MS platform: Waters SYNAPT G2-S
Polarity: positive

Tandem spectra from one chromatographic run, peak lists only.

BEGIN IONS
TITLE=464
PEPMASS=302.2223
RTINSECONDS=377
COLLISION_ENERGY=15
105.068 90
119.087 88
131.085 100
139.112 55
142.078 65
147.120 65
149.137 55
163.114 78
175.113 75
183.115 57
END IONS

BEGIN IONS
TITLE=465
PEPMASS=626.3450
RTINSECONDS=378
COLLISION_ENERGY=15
104.994 41
210.136 47
412.284 69
413.287 100
453.253 55
453.262 33
488.171 37
514.264 44
581.224 60
626.343 66
END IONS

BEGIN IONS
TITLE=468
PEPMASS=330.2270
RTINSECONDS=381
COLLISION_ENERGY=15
115.054 100
133.101 89
145.100 58
147.079 69
169.102 56
173.097 70
185.095 50
201.056 49
251.181 70
311.201 56
END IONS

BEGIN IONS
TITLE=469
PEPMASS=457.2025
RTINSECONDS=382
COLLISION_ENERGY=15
187.004 8
242.117 9
251.167 7
267.094 7
281.171 100
282.176 11
296.103 7
318.100 7
345.060 8
365.174 6
END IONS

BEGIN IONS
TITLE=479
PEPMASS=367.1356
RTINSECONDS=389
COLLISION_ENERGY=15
115.054 54
137.061 26
143.047 27
163.003 21
171.115 24
203.070 100
280.123 21
288.160 69
318.810 88
367.137 72
END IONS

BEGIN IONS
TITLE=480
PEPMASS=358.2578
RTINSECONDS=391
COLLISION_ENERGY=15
125.023 44
140.010 63
141.071 64
142.094 45
144.089 58
282.101 44
286.087 88
312.119 46
315.098 48
358.260 100
END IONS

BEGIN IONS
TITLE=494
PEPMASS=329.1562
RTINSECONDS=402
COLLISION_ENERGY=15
131.086 100
144.102 70
157.086 82
186.982 96
188.083 70
209.875 70
240.122 79
244.094 64
295.110 64
319.245 68
END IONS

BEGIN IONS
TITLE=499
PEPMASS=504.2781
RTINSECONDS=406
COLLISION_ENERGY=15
169.065 2
210.264 9
241.122 2
269.176 5
328.187 15
329.136 3
329.172 100
330.175 28
403.374 3
504.276 39
END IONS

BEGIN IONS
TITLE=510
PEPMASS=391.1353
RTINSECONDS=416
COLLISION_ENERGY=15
105.069 80
109.103 100
135.119 96
136.119 89
165.976 73
252.961 91
314.988 85
323.240 72
355.196 72
375.211 97
END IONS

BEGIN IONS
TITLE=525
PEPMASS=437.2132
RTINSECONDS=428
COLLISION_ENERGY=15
117.032 32
135.043 34
205.119 26
209.120 63
247.167 41
261.142 52
261.186 54
265.180 46
389.873 30
437.211 100
END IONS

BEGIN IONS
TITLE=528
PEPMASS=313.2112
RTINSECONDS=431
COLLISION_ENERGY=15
105.072 100
112.901 51
146.087 55
146.107 56
161.135 61
172.930 49
183.115 63
211.880 56
249.101 62
269.188 56
END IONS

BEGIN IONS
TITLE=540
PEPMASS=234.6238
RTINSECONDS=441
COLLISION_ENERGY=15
113.939 38
118.922 67
127.949 44
132.903 100
137.890 55
146.075 56
153.022 44
175.146 41
193.019 44
207.113 46
END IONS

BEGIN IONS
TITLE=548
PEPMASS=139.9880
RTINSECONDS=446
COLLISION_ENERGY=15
114.882 7
118.834 5
128.065 4
134.886 100
134.934 4
END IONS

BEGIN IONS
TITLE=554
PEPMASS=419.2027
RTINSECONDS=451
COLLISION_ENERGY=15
105.072 30
131.088 30
151.973 68
152.117 27
217.033 100
290.091 33
320.081 55
343.291 31
401.200 24
419.203 36
END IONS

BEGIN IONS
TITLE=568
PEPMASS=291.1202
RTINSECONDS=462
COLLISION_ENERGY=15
171.114 100
192.118 38
201.048 40
203.971 49
211.018 50
213.104 34
218.128 40
229.104 37
235.104 44
263.130 47
END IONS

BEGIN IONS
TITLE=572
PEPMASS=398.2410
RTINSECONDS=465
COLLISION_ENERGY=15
398.241 100
END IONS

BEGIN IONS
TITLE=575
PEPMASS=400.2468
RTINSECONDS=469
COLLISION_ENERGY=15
127.006 49
128.063 52
129.071 41
145.062 42
150.054 58
158.066 46
333.123 56
354.213 58
400.241 100
400.251 90
END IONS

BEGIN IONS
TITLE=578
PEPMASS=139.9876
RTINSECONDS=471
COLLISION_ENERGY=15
100.953 100
END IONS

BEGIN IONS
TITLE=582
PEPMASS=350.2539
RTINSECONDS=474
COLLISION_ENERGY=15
115.092 100
165.954 59
253.739 76
273.873 70
310.735 97
313.922 64
322.164 62
323.915 62
331.085 68
338.314 55
END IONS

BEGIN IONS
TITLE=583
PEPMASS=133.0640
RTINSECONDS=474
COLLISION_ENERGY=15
108.608 79
114.743 100
END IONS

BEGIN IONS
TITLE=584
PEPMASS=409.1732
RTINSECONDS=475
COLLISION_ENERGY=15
139.109 48
142.077 60
146.059 100
187.150 36
202.886 59
291.122 45
333.143 41
337.194 47
409.169 72
409.177 46
END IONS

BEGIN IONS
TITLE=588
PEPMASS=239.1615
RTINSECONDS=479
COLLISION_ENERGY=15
128.060 96
137.065 88
165.888 54
194.106 85
194.814 88
198.022 100
199.027 62
225.758 65
END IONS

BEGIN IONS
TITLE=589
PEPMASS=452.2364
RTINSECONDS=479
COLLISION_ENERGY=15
116.070 59
178.970 76
229.054 63
234.856 59
266.187 57
381.992 65
385.176 61
394.167 67
398.243 67
413.264 100
END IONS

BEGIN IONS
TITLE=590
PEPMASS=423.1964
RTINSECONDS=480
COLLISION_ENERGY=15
191.038 69
236.842 78
263.770 89
270.316 72
279.019 78
321.776 64
340.777 78
341.128 100
342.130 67
408.323 75
END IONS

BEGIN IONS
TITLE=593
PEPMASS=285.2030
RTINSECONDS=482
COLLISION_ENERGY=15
125.987 10
128.904 14
191.144 16
204.855 12
209.133 17
211.116 8
233.898 10
240.296 9
251.107 10
285.204 100
END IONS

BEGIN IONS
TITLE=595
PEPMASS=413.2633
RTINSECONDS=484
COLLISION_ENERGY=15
120.960 69
127.007 69
167.048 51
255.177 51
260.213 100
270.192 59
274.162 41
330.909 42
395.218 53
413.264 88
END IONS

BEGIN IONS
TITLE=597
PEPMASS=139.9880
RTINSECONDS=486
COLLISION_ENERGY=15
100.955 30
110.905 20
122.853 100
125.045 25
134.961 19
136.173 39
137.977 21
END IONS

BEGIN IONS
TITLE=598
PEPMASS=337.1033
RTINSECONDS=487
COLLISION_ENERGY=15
130.174 6
154.051 7
171.086 7
174.860 9
180.139 8
239.818 10
261.969 11
297.116 8
302.028 20
337.103 100
END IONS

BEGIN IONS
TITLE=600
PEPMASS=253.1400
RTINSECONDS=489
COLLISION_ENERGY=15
106.080 65
116.063 94
155.859 61
168.866 81
174.860 65
174.869 70
175.870 74
196.062 100
238.140 84
239.137 58
END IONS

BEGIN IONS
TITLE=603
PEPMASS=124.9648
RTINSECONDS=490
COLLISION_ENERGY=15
103.061 61
107.841 81
115.249 94
115.525 100
122.065 51
END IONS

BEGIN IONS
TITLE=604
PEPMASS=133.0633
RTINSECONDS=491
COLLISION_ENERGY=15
105.044 83
121.090 94
127.509 100
END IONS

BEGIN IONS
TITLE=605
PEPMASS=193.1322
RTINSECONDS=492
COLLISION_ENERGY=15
107.050 100
110.046 30
110.074 42
134.058 26
153.984 36
END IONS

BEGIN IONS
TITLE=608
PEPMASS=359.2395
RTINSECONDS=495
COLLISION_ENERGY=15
100.075 1
116.063 1
151.023 1
158.112 1
184.890 2
286.836 1
297.035 1
298.095 2
331.182 2
359.239 100
END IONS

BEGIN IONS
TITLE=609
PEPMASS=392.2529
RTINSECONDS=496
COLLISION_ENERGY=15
116.063 32
149.023 100
186.886 35
208.049 42
217.988 45
251.155 34
282.020 32
288.066 34
308.190 32
324.204 39
END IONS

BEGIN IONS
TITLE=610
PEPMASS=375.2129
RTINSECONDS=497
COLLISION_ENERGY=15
134.071 64
180.081 100
191.052 67
223.143 55
234.086 91
240.918 94
252.834 79
255.975 94
295.159 76
309.075 64
END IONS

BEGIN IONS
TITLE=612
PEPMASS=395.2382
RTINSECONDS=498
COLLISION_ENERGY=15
183.934 41
188.975 77
235.035 55
296.288 48
297.029 60
334.762 56
355.985 47
372.146 78
376.683 38
395.242 100
END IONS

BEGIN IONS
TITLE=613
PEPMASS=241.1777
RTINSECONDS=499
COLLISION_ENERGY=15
115.057 41
117.104 64
172.169 43
175.894 34
180.044 68
180.900 45
183.176 100
199.104 32
201.965 89
236.745 80
END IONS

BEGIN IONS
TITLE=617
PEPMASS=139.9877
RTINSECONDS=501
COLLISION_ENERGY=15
104.874 58
111.092 29
111.900 29
115.009 29
116.086 48
124.930 63
127.153 27
129.990 100
131.853 31
134.858 56
END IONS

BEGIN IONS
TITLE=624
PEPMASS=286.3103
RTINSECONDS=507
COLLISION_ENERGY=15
110.060 100
112.961 47
147.047 79
154.076 74
175.150 74
183.922 38
213.092 47
228.127 53
256.224 45
269.303 42
END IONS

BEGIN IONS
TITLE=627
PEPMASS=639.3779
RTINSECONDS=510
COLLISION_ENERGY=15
304.796 4
451.730 4
464.937 3
484.580 4
513.946 3
544.521 9
584.409 4
604.693 4
612.968 3
639.378 100
END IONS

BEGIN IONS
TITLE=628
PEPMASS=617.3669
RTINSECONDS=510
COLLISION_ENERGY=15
141.049 3
387.255 2
441.240 3
464.249 4
479.235 2
499.774 12
535.242 2
551.336 3
613.789 2
617.364 100
END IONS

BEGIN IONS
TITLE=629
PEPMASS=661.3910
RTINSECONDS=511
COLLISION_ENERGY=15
173.098 19
310.883 30
346.792 23
436.117 16
486.761 18
516.273 16
600.822 14
639.124 32
643.503 17
661.387 100
END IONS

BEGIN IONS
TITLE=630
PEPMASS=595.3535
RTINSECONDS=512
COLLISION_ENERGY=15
127.037 4
155.071 4
175.975 10
290.118 4
358.383 3
419.279 4
420.276 4
449.217 3
464.304 3
595.354 100
END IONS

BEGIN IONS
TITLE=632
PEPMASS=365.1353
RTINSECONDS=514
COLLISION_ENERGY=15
183.946 69
211.038 73
216.099 73
263.895 80
268.787 62
271.801 65
312.120 100
316.953 65
318.383 64
362.953 65
END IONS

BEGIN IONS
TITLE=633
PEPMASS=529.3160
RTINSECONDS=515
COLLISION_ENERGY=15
200.867 8
282.157 10
309.207 11
324.266 71
347.168 8
419.230 14
431.753 10
469.324 8
471.232 9
529.315 100
END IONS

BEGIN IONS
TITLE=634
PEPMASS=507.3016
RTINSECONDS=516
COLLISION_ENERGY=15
111.041 7
124.881 6
155.068 6
211.931 7
236.933 9
356.041 7
359.203 9
478.773 9
488.277 6
507.302 100
END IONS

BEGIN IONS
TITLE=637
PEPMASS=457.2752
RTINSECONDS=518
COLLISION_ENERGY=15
117.977 11
129.856 12
193.226 12
232.902 10
336.241 11
385.438 10
403.169 38
404.740 9
447.001 17
457.277 100
END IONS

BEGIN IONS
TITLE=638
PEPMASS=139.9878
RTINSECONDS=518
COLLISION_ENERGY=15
100.958 100
115.055 60
121.434 31
121.774 42
END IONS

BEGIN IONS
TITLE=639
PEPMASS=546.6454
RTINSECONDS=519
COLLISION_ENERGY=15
121.064 21
292.958 27
318.808 27
357.796 21
359.208 30
497.842 30
508.500 22
517.962 32
523.350 30
546.645 100
END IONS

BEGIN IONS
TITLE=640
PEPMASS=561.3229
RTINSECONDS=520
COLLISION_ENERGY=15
122.099 41
368.226 45
419.088 39
451.219 40
471.250 40
474.207 68
505.225 48
542.323 50
544.277 72
561.326 100
END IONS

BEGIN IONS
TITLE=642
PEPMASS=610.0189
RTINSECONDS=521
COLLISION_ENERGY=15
214.219 5
288.908 5
393.140 5
410.868 5
454.669 5
551.303 5
587.988 9
595.589 15
595.846 7
610.021 100
END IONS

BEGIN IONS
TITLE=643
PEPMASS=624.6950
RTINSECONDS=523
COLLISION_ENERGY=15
419.228 6
472.701 2
496.266 2
511.293 2
531.644 2
596.016 3
596.338 3
596.668 2
617.335 2
624.696 100
END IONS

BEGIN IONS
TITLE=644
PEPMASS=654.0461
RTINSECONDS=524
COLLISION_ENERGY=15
363.183 1
375.198 1
407.199 1
515.766 1
551.304 1
559.298 1
610.012 1
625.357 2
625.379 1
654.046 100
END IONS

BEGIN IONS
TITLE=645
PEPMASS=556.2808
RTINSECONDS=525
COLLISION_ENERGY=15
184.889 38
201.112 48
283.263 51
285.141 50
286.839 44
331.168 65
372.922 39
451.220 100
536.983 40
537.311 52
END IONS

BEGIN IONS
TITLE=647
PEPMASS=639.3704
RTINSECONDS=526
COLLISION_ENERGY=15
133.086 1
551.327 1
595.337 2
595.680 3
610.350 2
611.335 1
615.344 1
615.680 1
616.009 1
639.370 100
END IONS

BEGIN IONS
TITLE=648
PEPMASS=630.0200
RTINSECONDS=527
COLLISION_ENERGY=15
505.581 6
539.288 4
610.017 68
610.323 5
610.355 91
610.677 8
610.692 38
611.021 9
611.032 5
630.018 100
END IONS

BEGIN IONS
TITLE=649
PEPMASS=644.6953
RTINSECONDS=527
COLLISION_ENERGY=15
335.126 100
336.128 16
558.110 6
601.003 10
621.003 5
622.004 7
624.695 54
625.031 61
625.365 64
644.695 66
END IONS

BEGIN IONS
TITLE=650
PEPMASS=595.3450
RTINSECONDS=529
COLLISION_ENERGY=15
397.715 1
419.221 1
551.306 1
551.327 1
551.654 1
551.986 1
566.661 1
569.334 1
571.989 1
595.346 100
END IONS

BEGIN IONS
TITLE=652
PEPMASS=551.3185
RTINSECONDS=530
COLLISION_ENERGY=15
185.027 1
227.126 1
287.151 1
339.167 1
451.225 1
463.244 1
485.254 1
507.277 1
521.627 1
551.318 100
END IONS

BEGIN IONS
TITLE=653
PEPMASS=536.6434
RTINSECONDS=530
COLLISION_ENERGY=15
199.096 1
221.030 1
257.138 1
331.172 1
419.225 1
441.235 1
507.276 1
523.268 1
534.817 1
536.643 100
END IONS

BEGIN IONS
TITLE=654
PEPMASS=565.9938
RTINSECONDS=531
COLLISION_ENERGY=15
496.521 2
505.267 4
519.226 2
521.971 4
522.300 3
529.293 3
537.641 5
538.289 2
540.102 2
565.995 100
END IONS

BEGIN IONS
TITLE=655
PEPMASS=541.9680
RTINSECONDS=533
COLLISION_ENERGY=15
202.990 33
209.013 35
271.153 25
286.130 35
291.239 28
376.196 32
513.285 54
521.963 27
522.305 100
527.530 24
END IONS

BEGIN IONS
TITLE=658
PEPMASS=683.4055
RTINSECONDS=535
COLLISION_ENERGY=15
617.363 2
617.869 1
640.356 1
654.038 1
683.406 100
END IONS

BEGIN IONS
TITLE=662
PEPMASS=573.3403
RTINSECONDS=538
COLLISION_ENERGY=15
121.063 1
271.154 1
419.230 1
467.692 1
513.796 1
523.665 1
550.750 1
573.341 100
END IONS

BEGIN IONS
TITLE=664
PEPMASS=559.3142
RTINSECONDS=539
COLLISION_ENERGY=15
199.093 5
200.156 5
201.105 5
334.768 5
463.257 8
463.752 8
515.561 5
526.396 5
529.315 27
559.312 100
END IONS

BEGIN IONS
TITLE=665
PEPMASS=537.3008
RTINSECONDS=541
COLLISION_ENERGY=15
150.023 19
176.842 75
225.130 23
227.207 28
243.122 21
247.205 21
376.710 21
435.213 24
507.308 42
537.307 100
END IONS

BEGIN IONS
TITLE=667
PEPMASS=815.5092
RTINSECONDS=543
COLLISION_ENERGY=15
729.400 1
815.509 100
END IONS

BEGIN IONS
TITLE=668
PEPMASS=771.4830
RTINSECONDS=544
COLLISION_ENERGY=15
685.373 1
771.483 100
END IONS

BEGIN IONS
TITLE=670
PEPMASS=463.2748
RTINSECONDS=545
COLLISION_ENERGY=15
108.009 2
186.906 2
187.073 2
200.098 2
250.177 3
315.177 2
403.314 2
404.988 2
410.206 4
463.273 100
END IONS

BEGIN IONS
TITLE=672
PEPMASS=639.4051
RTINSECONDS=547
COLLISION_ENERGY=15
271.151 1
287.145 1
553.297 2
554.297 1
639.404 100
END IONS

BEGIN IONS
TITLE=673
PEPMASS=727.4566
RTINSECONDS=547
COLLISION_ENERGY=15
206.990 1
375.199 1
391.194 1
479.247 1
631.624 1
641.352 1
668.377 1
690.445 1
727.457 100
END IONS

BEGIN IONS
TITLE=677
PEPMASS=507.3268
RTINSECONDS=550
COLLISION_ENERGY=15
127.038 1
171.063 1
353.869 1
371.439 1
381.013 1
381.192 2
421.215 1
473.879 1
484.228 4
507.326 100
END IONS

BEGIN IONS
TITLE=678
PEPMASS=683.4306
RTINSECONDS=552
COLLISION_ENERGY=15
139.075 2
271.156 2
281.049 2
341.021 2
520.308 2
558.298 2
632.539 2
650.761 2
660.380 2
683.430 100
END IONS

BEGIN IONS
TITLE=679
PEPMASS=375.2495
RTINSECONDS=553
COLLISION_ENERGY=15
102.965 5
112.958 6
114.979 5
183.979 5
249.106 5
271.992 9
274.857 5
294.186 6
373.112 10
375.250 100
END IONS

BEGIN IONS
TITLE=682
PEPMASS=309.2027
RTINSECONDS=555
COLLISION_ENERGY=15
124.962 75
180.089 68
220.142 58
260.030 100
264.185 63
264.805 61
289.942 92
298.091 76
309.199 78
309.207 88
END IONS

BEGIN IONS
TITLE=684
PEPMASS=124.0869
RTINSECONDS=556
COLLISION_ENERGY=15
109.012 42
111.070 100
124.085 72
END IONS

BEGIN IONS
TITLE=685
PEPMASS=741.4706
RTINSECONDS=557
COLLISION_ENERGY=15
394.711 3
485.238 2
532.325 2
542.900 3
548.585 2
587.286 3
641.347 3
676.153 2
681.604 2
741.475 100
END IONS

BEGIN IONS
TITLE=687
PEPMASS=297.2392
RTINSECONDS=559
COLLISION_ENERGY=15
110.104 13
152.871 15
179.061 11
191.073 13
242.293 16
258.897 14
260.010 13
268.325 16
289.035 14
297.239 100
END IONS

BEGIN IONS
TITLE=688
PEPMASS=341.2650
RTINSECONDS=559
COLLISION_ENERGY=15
171.882 4
209.103 5
212.843 4
224.237 4
234.297 6
237.268 4
240.109 5
255.119 4
262.889 4
341.265 100
END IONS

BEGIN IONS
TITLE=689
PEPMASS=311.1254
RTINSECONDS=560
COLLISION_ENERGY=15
106.060 70
109.066 83
140.000 77
171.080 52
200.179 98
213.069 52
214.747 100
230.153 65
237.164 83
268.005 58
END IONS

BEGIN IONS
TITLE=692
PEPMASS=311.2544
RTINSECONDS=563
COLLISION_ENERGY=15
128.116 27
131.099 34
134.838 37
169.962 36
171.997 38
200.980 27
253.037 32
277.266 31
279.020 28
311.254 100
END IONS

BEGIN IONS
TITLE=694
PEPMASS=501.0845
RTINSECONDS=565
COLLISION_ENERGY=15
152.164 80
207.878 94
296.933 83
313.198 71
331.817 60
355.052 77
384.725 71
394.701 100
419.211 91
459.031 66
END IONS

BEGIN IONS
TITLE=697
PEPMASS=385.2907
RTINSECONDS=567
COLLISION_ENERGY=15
191.088 10
245.997 10
266.758 8
269.861 12
275.840 9
325.174 10
348.911 9
376.319 15
385.287 100
385.295 82
END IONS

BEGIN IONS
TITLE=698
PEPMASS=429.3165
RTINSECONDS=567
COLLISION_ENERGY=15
158.964 3
187.015 5
300.143 6
309.275 7
311.288 8
311.296 17
316.852 5
350.103 4
363.072 3
429.315 100
END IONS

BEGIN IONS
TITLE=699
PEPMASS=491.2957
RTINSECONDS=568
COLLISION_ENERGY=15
170.938 7
184.889 25
228.136 6
343.100 6
353.230 7
359.199 7
428.839 8
441.840 7
447.399 9
491.294 100
END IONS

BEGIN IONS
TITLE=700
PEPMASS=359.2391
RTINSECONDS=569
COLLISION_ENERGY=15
119.086 3
122.973 6
134.097 5
186.907 5
197.253 3
268.310 7
271.066 5
300.208 5
315.197 5
359.239 100
END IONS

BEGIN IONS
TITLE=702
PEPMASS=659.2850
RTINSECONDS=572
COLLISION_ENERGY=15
132.011 20
303.196 24
523.017 18
552.341 18
565.996 17
574.733 24
614.775 19
616.081 18
659.278 100
659.292 60
END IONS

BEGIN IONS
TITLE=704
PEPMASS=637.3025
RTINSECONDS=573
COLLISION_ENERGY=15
271.148 25
357.238 50
418.895 25
469.697 26
482.309 21
525.169 22
525.178 54
581.233 22
581.244 33
637.303 100
END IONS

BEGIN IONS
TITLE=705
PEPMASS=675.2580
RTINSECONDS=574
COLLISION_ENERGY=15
160.900 100
166.063 74
216.837 70
224.037 69
228.003 59
282.872 74
320.955 81
463.092 87
609.079 70
639.372 80
END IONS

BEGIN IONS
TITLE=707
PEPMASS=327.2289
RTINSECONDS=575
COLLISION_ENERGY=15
112.865 56
113.063 75
187.123 66
196.156 57
220.103 59
231.216 100
232.903 82
252.064 74
252.849 71
269.137 61
END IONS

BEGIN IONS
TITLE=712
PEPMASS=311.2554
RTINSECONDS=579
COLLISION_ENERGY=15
114.975 15
164.985 19
174.850 19
204.148 14
226.124 15
230.167 13
245.881 14
304.931 16
311.253 100
311.259 76
END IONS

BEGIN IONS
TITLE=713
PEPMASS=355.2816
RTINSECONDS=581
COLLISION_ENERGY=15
132.048 6
146.138 10
174.092 7
184.007 5
216.171 6
252.883 6
294.315 9
333.326 8
336.796 6
355.280 100
END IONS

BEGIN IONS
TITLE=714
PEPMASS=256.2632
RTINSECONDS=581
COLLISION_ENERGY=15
109.078 62
118.062 44
146.061 100
147.056 62
149.080 42
157.102 58
170.073 62
189.118 58
238.890 80
256.265 92
END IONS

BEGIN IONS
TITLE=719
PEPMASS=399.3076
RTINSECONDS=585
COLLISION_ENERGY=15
123.082 25
156.912 17
280.157 19
283.264 52
283.272 34
292.961 33
299.857 22
359.250 17
372.445 22
399.302 100
END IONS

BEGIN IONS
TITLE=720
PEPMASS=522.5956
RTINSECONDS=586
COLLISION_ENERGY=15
242.061 13
262.871 8
297.968 11
332.168 6
346.901 9
388.135 6
450.179 8
501.325 9
518.966 10
522.591 100
END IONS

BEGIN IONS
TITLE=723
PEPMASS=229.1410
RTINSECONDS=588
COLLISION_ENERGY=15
107.100 79
146.971 50
160.096 89
174.064 53
186.092 50
189.005 100
199.117 50
211.057 61
214.110 95
229.140 63
END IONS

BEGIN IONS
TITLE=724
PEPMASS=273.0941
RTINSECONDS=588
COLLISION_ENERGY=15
117.059 47
130.066 58
131.085 47
146.082 40
176.105 42
176.141 87
195.091 100
196.111 87
197.094 49
214.110 42
END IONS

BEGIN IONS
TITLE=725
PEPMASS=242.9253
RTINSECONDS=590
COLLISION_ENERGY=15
134.082 35
146.062 38
148.088 57
154.066 30
163.070 32
171.078 35
184.089 100
185.108 40
187.063 32
195.106 32
END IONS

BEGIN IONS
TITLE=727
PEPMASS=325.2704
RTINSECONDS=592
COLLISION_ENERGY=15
128.842 31
143.168 42
148.970 31
186.218 57
189.816 43
215.774 32
275.305 34
314.048 29
323.308 35
325.272 100
END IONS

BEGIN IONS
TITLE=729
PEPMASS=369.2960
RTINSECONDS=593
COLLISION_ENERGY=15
135.005 9
136.021 18
139.966 9
256.066 16
273.156 9
314.094 12
342.101 14
345.262 12
356.112 11
369.297 100
END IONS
